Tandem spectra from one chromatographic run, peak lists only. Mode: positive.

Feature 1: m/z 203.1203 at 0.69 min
84.050 | 3
86.066 | 16
91.025 | 9
115.028 | 21
116.035 | 3
117.032 | 15
118.039 | 100
119.042 | 3
130.040 | 18
132.056 | 26
132.076 | 5
142.042 | 23
143.049 | 41
144.057 | 36
146.037 | 77
147.040 | 3
155.038 | 4
159.070 | 12
160.054 | 2
170.039 | 16
188.051 | 12

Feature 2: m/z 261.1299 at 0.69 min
72.048 | 5
83.030 | 3
84.014 | 100
84.051 | 5
84.998 | 3
85.017 | 3
86.067 | 63
87.070 | 2
102.027 | 20
129.041 | 4
129.077 | 4
130.025 | 2
132.077 | 42
133.080 | 3
141.043 | 3
144.042 | 6
152.084 | 4
197.109 | 37
198.112 | 3
242.134 | 2
243.119 | 5

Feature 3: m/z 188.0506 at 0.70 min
86.066 | 5
91.025 | 19
115.028 | 33
116.033 | 6
117.032 | 15
118.039 | 100
119.042 | 5
128.025 | 2
142.041 | 24
143.049 | 62
144.057 | 24
145.060 | 2
146.037 | 28
147.040 | 2
155.038 | 5
170.039 | 10

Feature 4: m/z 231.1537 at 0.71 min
69.038 | 8
70.033 | 19
72.049 | 16
74.029 | 9
84.051 | 4
84.998 | 17
86.067 | 100
87.069 | 3
116.044 | 28
132.077 | 3

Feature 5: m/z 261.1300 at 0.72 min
72.049 | 4
84.014 | 100
84.051 | 4
84.999 | 3
85.017 | 5
86.067 | 67
87.069 | 3
102.027 | 32
110.044 | 2
120.053 | 2
129.041 | 4
129.077 | 8
132.077 | 52
133.081 | 3
141.042 | 4
144.042 | 2
152.084 | 3
170.097 | 2
197.109 | 40
198.112 | 4
243.119 | 5

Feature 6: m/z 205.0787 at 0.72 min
86.066 | 2
91.025 | 7
115.028 | 18
116.032 | 3
117.032 | 12
118.039 | 100
119.042 | 6
130.040 | 16
132.056 | 27
133.059 | 2
142.041 | 21
143.049 | 40
144.057 | 40
145.060 | 3
146.036 | 95
147.040 | 6
155.038 | 4
159.069 | 15
160.053 | 2
170.039 | 19
188.051 | 14

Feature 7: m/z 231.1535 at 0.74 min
69.038 | 10
70.033 | 20
72.049 | 17
74.028 | 3
84.051 | 4
84.998 | 15
86.066 | 100
87.070 | 3
110.044 | 2
116.044 | 32

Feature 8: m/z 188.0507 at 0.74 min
91.025 | 17
115.027 | 34
116.033 | 7
117.033 | 16
118.039 | 100
119.042 | 7
127.028 | 2
142.041 | 22
143.049 | 67
144.056 | 30
145.059 | 2
146.037 | 33
147.040 | 2
155.038 | 4
170.039 | 9

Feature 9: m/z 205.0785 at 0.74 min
91.025 | 7
115.027 | 18
116.031 | 3
117.032 | 11
118.039 | 100
119.042 | 7
130.040 | 17
132.056 | 27
142.041 | 21
143.049 | 40
144.057 | 42
145.061 | 3
146.036 | 94
147.040 | 8
155.038 | 4
159.069 | 15
160.054 | 2
170.039 | 21
188.050 | 14

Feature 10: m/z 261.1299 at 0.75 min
72.049 | 7
84.014 | 100
84.052 | 6
85.019 | 6
86.067 | 70
87.069 | 5
102.027 | 33
110.043 | 2
120.054 | 3
129.041 | 2
129.077 | 18
130.026 | 2
130.081 | 2
132.077 | 50
133.081 | 3
141.042 | 3
144.043 | 4
152.084 | 3
197.109 | 34
198.113 | 3
215.120 | 3
243.118 | 7

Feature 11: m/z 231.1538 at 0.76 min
69.038 | 8
70.033 | 19
72.049 | 16
84.050 | 3
84.998 | 10
86.067 | 100
87.069 | 4
116.044 | 30
118.060 | 2
132.077 | 2

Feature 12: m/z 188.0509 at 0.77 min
70.032 | 2
91.025 | 17
115.028 | 34
116.033 | 5
117.032 | 16
118.039 | 100
119.042 | 5
127.029 | 2
128.026 | 3
142.041 | 23
143.049 | 68
144.056 | 21
146.037 | 32
147.039 | 4
155.037 | 5
170.039 | 13

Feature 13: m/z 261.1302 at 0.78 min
70.033 | 6
72.049 | 32
83.030 | 5
84.014 | 100
84.051 | 15
86.066 | 81
102.027 | 24
104.043 | 6
110.043 | 9
116.044 | 7
120.055 | 9
129.042 | 5
129.078 | 60
130.027 | 6
130.080 | 9
132.056 | 5
132.077 | 45
144.055 | 8
159.069 | 10
197.110 | 23
199.123 | 5
207.095 | 6

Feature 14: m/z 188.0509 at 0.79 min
91.025 | 21
115.028 | 33
116.033 | 6
117.032 | 16
118.039 | 100
119.042 | 8
141.034 | 2
142.041 | 22
143.049 | 71
144.056 | 26
146.036 | 33
147.039 | 3
155.038 | 5
170.039 | 10

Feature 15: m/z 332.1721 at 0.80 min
72.049 | 41
84.015 | 21
84.051 | 11
86.066 | 100
102.027 | 36
116.044 | 13
129.077 | 14
142.062 | 16
143.094 | 33
144.042 | 44
147.053 | 18
148.037 | 14
155.059 | 15
157.111 | 20
162.054 | 32
173.107 | 17
182.108 | 15
183.093 | 25
185.145 | 30
187.087 | 27
201.069 | 19
201.105 | 18

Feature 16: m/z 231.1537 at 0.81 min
69.037 | 7
70.033 | 44
71.037 | 2
72.049 | 25
84.051 | 4
84.999 | 3
86.067 | 100
87.070 | 4
110.044 | 2
116.044 | 66
117.048 | 4
132.076 | 3

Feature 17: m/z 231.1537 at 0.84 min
69.038 | 8
70.033 | 42
72.049 | 36
84.050 | 4
86.067 | 100
87.069 | 5
110.043 | 3
116.044 | 83
117.048 | 4
120.054 | 2
129.077 | 2
132.076 | 3
229.140 | 2

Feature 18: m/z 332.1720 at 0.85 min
72.049 | 34
84.014 | 26
84.051 | 26
86.067 | 100
102.027 | 38
116.044 | 11
129.077 | 16
130.025 | 10
138.067 | 11
142.063 | 10
143.094 | 55
144.042 | 57
147.053 | 17
148.037 | 12
157.111 | 18
162.054 | 42
182.109 | 10
183.092 | 25
185.145 | 25
187.088 | 19
201.069 | 12
201.105 | 23

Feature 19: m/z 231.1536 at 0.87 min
69.038 | 5
70.033 | 32
72.049 | 44
84.051 | 3
86.066 | 100
87.070 | 4
110.043 | 3
116.044 | 76
117.048 | 5
132.078 | 4

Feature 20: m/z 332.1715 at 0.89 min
72.049 | 36
84.014 | 23
84.051 | 42
86.067 | 100
102.027 | 36
116.044 | 9
129.077 | 20
142.063 | 11
143.094 | 30
144.042 | 40
147.053 | 12
148.037 | 16
155.059 | 9
157.111 | 13
162.054 | 34
183.092 | 27
185.145 | 18
187.087 | 17
187.124 | 11
201.104 | 23
215.085 | 10
217.100 | 10

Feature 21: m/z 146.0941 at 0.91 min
65.007 | 9
84.012 | 6
84.049 | 4
86.066 | 24
87.015 | 3
90.015 | 9
91.025 | 97
92.026 | 7
98.974 | 4
113.006 | 3
115.028 | 29
116.031 | 14
117.031 | 100
118.038 | 76
119.041 | 6
127.031 | 6
128.024 | 7
129.030 | 7
142.042 | 10
143.049 | 41
144.020 | 3
144.057 | 62

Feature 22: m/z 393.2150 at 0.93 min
86.067 | 11
120.055 | 13
144.042 | 8
150.068 | 19
164.085 | 37
182.098 | 12
188.052 | 15
194.099 | 11
196.114 | 13
198.094 | 14
212.110 | 29
216.106 | 34
230.122 | 100
231.124 | 13
231.153 | 12
263.161 | 11
307.153 | 21
309.169 | 92
310.171 | 16
339.180 | 17
355.177 | 15
357.192 | 26

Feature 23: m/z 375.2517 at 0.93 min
72.049 | 9
84.014 | 13
84.051 | 72
86.067 | 32
102.026 | 11
116.044 | 9
127.061 | 10
129.077 | 100
130.025 | 10
142.062 | 16
144.042 | 20
146.094 | 39
147.053 | 13
151.064 | 18
162.054 | 13
187.088 | 40
187.124 | 13
188.050 | 8
201.105 | 10
230.130 | 8
247.150 | 17
375.250 | 11

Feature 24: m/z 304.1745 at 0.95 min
72.049 | 10
74.028 | 5
84.051 | 4
86.067 | 100
87.070 | 5
100.048 | 4
116.044 | 13
120.040 | 6
128.083 | 5
129.077 | 6
132.077 | 5
134.057 | 17
144.044 | 8
145.074 | 10
157.111 | 57
158.115 | 5
159.091 | 13
173.071 | 46
173.108 | 7
185.145 | 7
187.123 | 5
188.050 | 4

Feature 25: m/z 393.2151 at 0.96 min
86.066 | 11
116.044 | 7
120.054 | 14
150.069 | 19
164.085 | 32
182.097 | 8
188.051 | 13
194.099 | 9
196.114 | 10
198.095 | 12
212.111 | 23
216.106 | 27
230.122 | 100
231.125 | 10
231.154 | 7
263.162 | 12
307.154 | 19
309.169 | 68
310.173 | 11
339.180 | 15
355.178 | 17
357.193 | 23

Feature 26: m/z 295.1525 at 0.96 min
84.014 | 21
84.051 | 3
86.066 | 37
88.009 | 3
102.027 | 5
103.026 | 3
110.043 | 2
119.022 | 2
120.055 | 100
121.058 | 9
123.019 | 4
131.024 | 3
136.048 | 20
144.041 | 3
147.022 | 3
165.033 | 13
166.064 | 29
167.068 | 3
180.049 | 4
182.062 | 4
186.072 | 6
231.097 | 9

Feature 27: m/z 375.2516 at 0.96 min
84.014 | 17
84.051 | 62
86.066 | 54
102.027 | 23
116.044 | 20
127.061 | 16
129.077 | 100
130.025 | 27
132.077 | 14
142.063 | 22
144.041 | 35
146.095 | 31
147.053 | 27
151.063 | 16
162.054 | 19
181.041 | 18
187.089 | 63
188.052 | 16
199.161 | 16
201.104 | 23
217.065 | 19
229.138 | 16

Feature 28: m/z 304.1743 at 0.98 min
72.049 | 6
74.029 | 5
84.050 | 5
86.067 | 100
100.047 | 5
102.026 | 5
116.044 | 12
120.039 | 8
129.077 | 4
132.078 | 7
134.056 | 12
144.055 | 7
145.074 | 10
157.111 | 54
158.114 | 4
159.091 | 4
173.071 | 37
173.106 | 4
174.074 | 3
185.145 | 5
187.124 | 7
189.103 | 3

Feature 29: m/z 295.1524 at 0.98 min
84.014 | 26
86.066 | 41
88.010 | 3
102.027 | 6
103.027 | 5
119.024 | 3
120.055 | 100
121.059 | 8
123.018 | 3
131.023 | 3
136.039 | 22
144.042 | 5
147.021 | 4
149.036 | 4
164.071 | 10
165.033 | 11
166.064 | 29
180.048 | 3
182.062 | 5
186.071 | 6
231.096 | 9
277.104 | 3

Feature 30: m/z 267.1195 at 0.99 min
74.028 | 15
84.051 | 7
86.065 | 5
103.026 | 6
110.044 | 6
118.039 | 5
120.055 | 100
121.059 | 7
129.077 | 5
131.024 | 6
136.038 | 21
144.057 | 3
146.037 | 8
149.037 | 3
157.086 | 3
158.073 | 3
160.088 | 3
166.065 | 17
167.068 | 3
176.088 | 3
183.131 | 3
188.050 | 7

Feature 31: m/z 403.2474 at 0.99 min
84.051 | 61
86.066 | 19
116.044 | 13
129.077 | 100
130.081 | 6
144.041 | 10
146.037 | 5
146.093 | 17
187.087 | 5
188.050 | 18
195.095 | 7
196.125 | 5
197.109 | 28
205.082 | 5
213.107 | 8
222.106 | 5
225.105 | 6
240.118 | 29
241.103 | 5
257.136 | 17
258.131 | 9
403.248 | 17

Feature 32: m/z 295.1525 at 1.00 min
84.014 | 26
84.049 | 2
86.067 | 38
88.009 | 3
91.025 | 2
102.027 | 5
103.027 | 4
119.023 | 2
120.055 | 100
121.058 | 9
123.018 | 6
136.049 | 22
144.043 | 2
149.035 | 3
164.071 | 21
165.033 | 14
166.065 | 29
167.068 | 3
180.048 | 4
182.060 | 4
186.071 | 6
231.095 | 9

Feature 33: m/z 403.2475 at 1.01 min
84.014 | 5
84.051 | 55
86.066 | 15
101.079 | 5
116.044 | 9
129.077 | 100
130.080 | 6
144.042 | 13
146.094 | 15
185.144 | 5
187.089 | 5
188.051 | 12
195.093 | 8
197.109 | 24
213.106 | 7
215.120 | 5
222.107 | 6
240.118 | 27
241.106 | 6
257.134 | 13
258.130 | 10
403.248 | 17

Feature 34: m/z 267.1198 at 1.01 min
70.034 | 3
74.028 | 16
84.051 | 8
86.067 | 5
91.025 | 4
103.027 | 6
107.021 | 3
110.044 | 6
112.059 | 3
120.054 | 100
121.057 | 9
129.076 | 4
131.024 | 4
136.038 | 34
137.039 | 4
146.036 | 9
149.037 | 5
158.072 | 4
166.064 | 26
167.063 | 3
175.097 | 3
176.102 | 3

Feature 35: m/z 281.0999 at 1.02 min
84.051 | 5
88.010 | 6
91.024 | 10
103.026 | 8
107.022 | 4
110.046 | 3
120.054 | 100
121.058 | 7
129.077 | 2
130.040 | 10
131.025 | 6
136.039 | 4
144.057 | 4
149.036 | 2
157.045 | 3
166.065 | 19
172.054 | 9
175.065 | 23
176.067 | 2
182.040 | 11
190.065 | 2
200.052 | 15

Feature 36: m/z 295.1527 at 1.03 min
84.014 | 20
86.066 | 40
88.010 | 2
102.027 | 5
103.027 | 3
119.023 | 3
120.055 | 100
121.058 | 7
123.018 | 3
129.077 | 3
131.024 | 2
136.049 | 24
144.041 | 2
147.020 | 3
149.037 | 3
164.071 | 21
165.033 | 11
166.064 | 31
182.060 | 4
186.071 | 6
231.095 | 10

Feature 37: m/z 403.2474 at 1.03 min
72.049 | 5
84.015 | 11
84.051 | 61
86.067 | 22
116.045 | 14
129.077 | 100
130.077 | 6
144.042 | 21
146.094 | 16
161.070 | 8
168.082 | 5
188.050 | 6
195.092 | 8
196.126 | 7
197.109 | 31
213.105 | 8
215.122 | 5
240.118 | 22
257.133 | 19
258.131 | 12
272.107 | 5
403.247 | 16

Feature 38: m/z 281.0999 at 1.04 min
84.015 | 2
84.051 | 3
88.010 | 3
91.025 | 12
103.028 | 8
120.055 | 100
121.058 | 13
129.077 | 3
130.040 | 9
131.023 | 3
136.036 | 4
144.057 | 3
149.036 | 3
152.035 | 2
157.042 | 3
166.064 | 19
172.055 | 7
175.065 | 21
182.039 | 7
200.052 | 18
207.094 | 2
235.093 | 2

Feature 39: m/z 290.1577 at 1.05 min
72.049 | 60
84.014 | 11
84.051 | 10
86.031 | 19
86.066 | 88
87.026 | 12
96.016 | 11
113.045 | 12
116.045 | 12
120.054 | 21
129.077 | 16
130.061 | 10
131.056 | 95
132.077 | 100
136.052 | 14
143.094 | 99
144.057 | 10
144.097 | 10
146.036 | 43
159.067 | 16
173.109 | 19
188.050 | 68

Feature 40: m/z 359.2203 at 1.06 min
70.033 | 11
84.014 | 18
86.066 | 100
102.026 | 30
116.044 | 33
129.041 | 13
129.077 | 25
140.047 | 11
144.042 | 52
147.053 | 68
148.038 | 13
161.070 | 16
162.054 | 17
173.107 | 24
185.144 | 28
196.126 | 14
197.109 | 15
199.162 | 12
200.110 | 18
215.121 | 16
231.082 | 19
245.097 | 12

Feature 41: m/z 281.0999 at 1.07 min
84.051 | 11
86.067 | 6
88.009 | 4
91.026 | 11
103.026 | 13
107.024 | 4
110.044 | 5
120.055 | 100
121.058 | 7
129.043 | 6
129.077 | 4
130.040 | 6
131.023 | 4
136.049 | 8
148.039 | 4
149.037 | 4
162.022 | 4
166.064 | 22
172.055 | 9
175.066 | 23
182.040 | 7
200.053 | 15

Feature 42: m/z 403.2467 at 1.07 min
84.014 | 19
84.051 | 46
86.066 | 51
102.027 | 12
116.045 | 38
129.040 | 12
129.077 | 100
144.042 | 81
146.095 | 15
159.090 | 13
161.070 | 36
169.112 | 11
173.107 | 14
187.087 | 12
195.093 | 12
197.110 | 46
201.104 | 14
215.121 | 20
229.139 | 12
240.119 | 17
255.083 | 15
257.136 | 12

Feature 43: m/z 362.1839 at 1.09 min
84.014 | 23
86.067 | 100
102.027 | 27
116.043 | 9
120.053 | 18
129.041 | 13
140.046 | 22
142.099 | 11
144.042 | 73
148.037 | 25
161.069 | 12
162.054 | 31
173.108 | 21
184.041 | 10
185.072 | 14
187.124 | 18
197.110 | 28
200.108 | 16
203.083 | 11
215.122 | 36
231.082 | 18
249.092 | 25

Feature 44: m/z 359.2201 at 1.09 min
70.033 | 9
72.049 | 10
84.015 | 17
84.051 | 9
86.066 | 100
102.027 | 26
116.044 | 21
129.077 | 16
130.026 | 10
144.042 | 51
147.053 | 52
148.037 | 11
161.070 | 10
162.054 | 14
173.107 | 17
185.145 | 29
197.109 | 16
199.162 | 11
200.111 | 11
215.121 | 20
231.081 | 19
249.093 | 9

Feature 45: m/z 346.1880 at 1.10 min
72.048 | 23
84.014 | 18
84.051 | 11
86.067 | 70
102.027 | 16
126.030 | 12
129.078 | 17
132.077 | 22
143.058 | 12
144.042 | 100
145.044 | 10
148.038 | 15
156.079 | 22
157.112 | 19
161.070 | 20
162.055 | 49
171.055 | 13
171.129 | 37
173.108 | 36
183.093 | 23
201.104 | 53
233.098 | 11

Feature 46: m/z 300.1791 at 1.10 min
70.033 | 10
72.050 | 3
84.050 | 2
86.067 | 25
116.044 | 13
119.009 | 2
129.077 | 3
136.037 | 100
137.039 | 4
157.111 | 5
185.144 | 2
189.104 | 3
201.105 | 19

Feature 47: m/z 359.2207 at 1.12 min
84.014 | 13
86.066 | 100
102.027 | 26
116.044 | 16
129.077 | 12
130.025 | 10
133.036 | 10
140.048 | 10
144.042 | 53
147.053 | 28
148.037 | 12
161.070 | 15
162.055 | 21
169.084 | 11
173.108 | 19
185.145 | 19
197.110 | 12
199.161 | 11
200.109 | 10
215.121 | 16
231.081 | 9
249.093 | 9

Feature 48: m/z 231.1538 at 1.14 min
70.033 | 13
72.049 | 100
73.053 | 3
86.067 | 28
116.044 | 31
132.077 | 7

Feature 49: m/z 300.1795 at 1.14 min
70.032 | 13
72.049 | 4
84.051 | 3
86.066 | 22
110.043 | 3
116.044 | 19
119.009 | 2
120.055 | 3
129.077 | 5
136.037 | 100
137.039 | 8
157.111 | 5
187.088 | 5
201.104 | 31
202.106 | 3
229.137 | 4

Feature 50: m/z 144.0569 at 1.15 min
74.990 | 2
77.005 | 4
89.009 | 7
90.016 | 5
91.025 | 36
95.022 | 3
103.027 | 5
105.017 | 4
115.028 | 76
116.033 | 12
117.032 | 56
117.871 | 2
118.040 | 8
123.992 | 2
126.020 | 3
127.028 | 12
128.025 | 11
129.032 | 10
142.042 | 20
144.057 | 100

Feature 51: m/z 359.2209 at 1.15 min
70.033 | 10
72.049 | 11
84.015 | 13
86.067 | 100
102.027 | 18
116.044 | 17
129.077 | 13
140.048 | 8
144.042 | 52
147.052 | 29
148.037 | 9
161.070 | 12
162.054 | 24
169.088 | 9
173.108 | 26
185.144 | 15
197.109 | 9
199.161 | 20
200.110 | 13
215.121 | 10
231.080 | 10
249.093 | 12

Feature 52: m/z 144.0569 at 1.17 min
77.007 | 5
81.039 | 1
84.012 | 2
89.010 | 3
90.017 | 8
91.024 | 31
103.027 | 9
103.982 | 2
104.024 | 3
105.018 | 3
115.004 | 2
115.028 | 69
116.033 | 22
117.034 | 45
118.041 | 7
127.029 | 15
128.025 | 10
129.029 | 5
140.029 | 3
141.033 | 3
142.041 | 20
144.057 | 100

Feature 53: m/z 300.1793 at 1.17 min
70.033 | 36
72.049 | 12
84.050 | 6
86.067 | 49
110.046 | 5
116.044 | 40
119.009 | 3
120.056 | 5
129.076 | 6
136.037 | 100
137.038 | 7
141.079 | 7
144.043 | 3
157.111 | 14
169.074 | 3
169.114 | 6
187.087 | 12
189.106 | 4
197.109 | 3
201.105 | 81
202.107 | 6
229.138 | 8

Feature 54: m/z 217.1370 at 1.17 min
69.036 | 15
70.033 | 11
84.013 | 17
84.051 | 21
86.066 | 100
87.069 | 11
104.042 | 9
105.043 | 8
110.043 | 7
110.947 | 5
112.062 | 7
120.055 | 17
127.008 | 9
129.078 | 6
130.041 | 7
131.044 | 6
145.043 | 8
158.060 | 7
158.085 | 6
173.074 | 8
181.078 | 5
184.044 | 13

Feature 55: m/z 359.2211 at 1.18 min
72.049 | 13
84.014 | 18
86.066 | 100
102.027 | 19
116.045 | 21
129.077 | 12
140.048 | 13
144.042 | 68
147.053 | 25
148.037 | 15
161.070 | 17
162.054 | 29
169.087 | 13
173.108 | 24
185.145 | 23
187.123 | 13
199.162 | 16
200.109 | 16
215.122 | 14
231.081 | 10
249.094 | 14
342.203 | 10

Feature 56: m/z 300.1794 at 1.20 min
70.033 | 49
72.049 | 10
84.015 | 3
84.052 | 9
86.066 | 55
110.045 | 5
116.044 | 52
120.053 | 6
126.068 | 3
129.078 | 8
136.037 | 58
137.042 | 5
141.078 | 4
144.041 | 6
157.110 | 13
158.070 | 3
169.110 | 5
187.088 | 9
189.104 | 4
201.104 | 100
202.108 | 8
229.138 | 12

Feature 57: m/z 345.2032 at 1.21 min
70.032 | 4
72.049 | 5
84.014 | 14
84.050 | 5
86.066 | 46
102.027 | 6
110.043 | 4
116.044 | 8
126.029 | 4
128.082 | 4
129.077 | 15
132.076 | 5
141.079 | 4
144.042 | 100
155.093 | 4
157.111 | 28
161.070 | 33
162.054 | 26
173.108 | 15
183.092 | 6
231.154 | 4
233.096 | 9

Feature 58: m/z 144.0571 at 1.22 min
65.004 | 2
77.008 | 6
84.016 | 2
89.008 | 6
90.016 | 6
91.025 | 27
92.032 | 1
95.019 | 3
103.026 | 2
105.019 | 3
113.003 | 2
115.028 | 70
116.032 | 11
117.032 | 49
118.037 | 8
127.029 | 13
128.024 | 12
129.031 | 7
141.033 | 2
142.042 | 13
144.056 | 100

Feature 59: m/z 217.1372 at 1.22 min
69.038 | 9
70.033 | 11
84.015 | 13
84.049 | 13
86.067 | 100
91.027 | 6
103.025 | 6
104.043 | 7
107.023 | 6
112.061 | 12
115.025 | 4
120.055 | 20
127.006 | 5
129.079 | 5
130.046 | 5
136.052 | 5
143.058 | 5
144.058 | 22
154.100 | 6
157.082 | 4
158.062 | 7
181.076 | 5

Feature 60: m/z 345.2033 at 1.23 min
70.034 | 5
72.048 | 4
84.014 | 15
84.050 | 3
86.066 | 43
102.027 | 5
110.043 | 3
116.044 | 8
126.029 | 5
129.077 | 9
132.078 | 3
134.057 | 3
141.080 | 3
144.042 | 100
145.046 | 7
157.111 | 26
161.070 | 35
162.054 | 32
173.107 | 17
183.093 | 7
201.104 | 6
233.095 | 6

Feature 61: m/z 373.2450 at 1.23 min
70.033 | 22
84.014 | 13
84.051 | 19
86.067 | 74
112.060 | 39
116.044 | 12
129.078 | 21
140.058 | 19
141.078 | 35
144.042 | 52
146.094 | 32
157.086 | 17
161.070 | 21
168.092 | 18
183.103 | 92
187.124 | 13
199.161 | 20
211.100 | 14
216.106 | 14
217.138 | 13
356.220 | 49
373.247 | 100

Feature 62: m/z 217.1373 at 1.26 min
69.037 | 7
70.033 | 8
72.048 | 4
83.029 | 7
84.015 | 8
84.051 | 6
86.066 | 70
91.022 | 5
103.027 | 17
110.043 | 6
116.044 | 5
117.045 | 4
120.055 | 31
127.007 | 5
129.076 | 8
130.039 | 7
136.053 | 4
143.049 | 12
144.057 | 100
145.060 | 10
146.976 | 5
151.012 | 5

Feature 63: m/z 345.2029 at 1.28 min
72.049 | 3
84.015 | 16
86.067 | 55
102.028 | 8
110.042 | 3
116.045 | 7
126.030 | 4
128.080 | 3
129.077 | 5
132.077 | 4
144.042 | 100
145.045 | 5
155.096 | 4
157.111 | 24
161.070 | 26
162.054 | 38
173.108 | 16
183.093 | 5
185.107 | 4
189.067 | 3
201.105 | 6
233.097 | 12

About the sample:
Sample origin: Tricholoma portentosum
Acquired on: impact HD
Extract: methanol
Material: mushroom fruiting body tissue
Setting: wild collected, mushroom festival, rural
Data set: Mount Pisgah Mushrooms 2019 Samples
Tags: Mushrooms, Mount Pisgah
Repository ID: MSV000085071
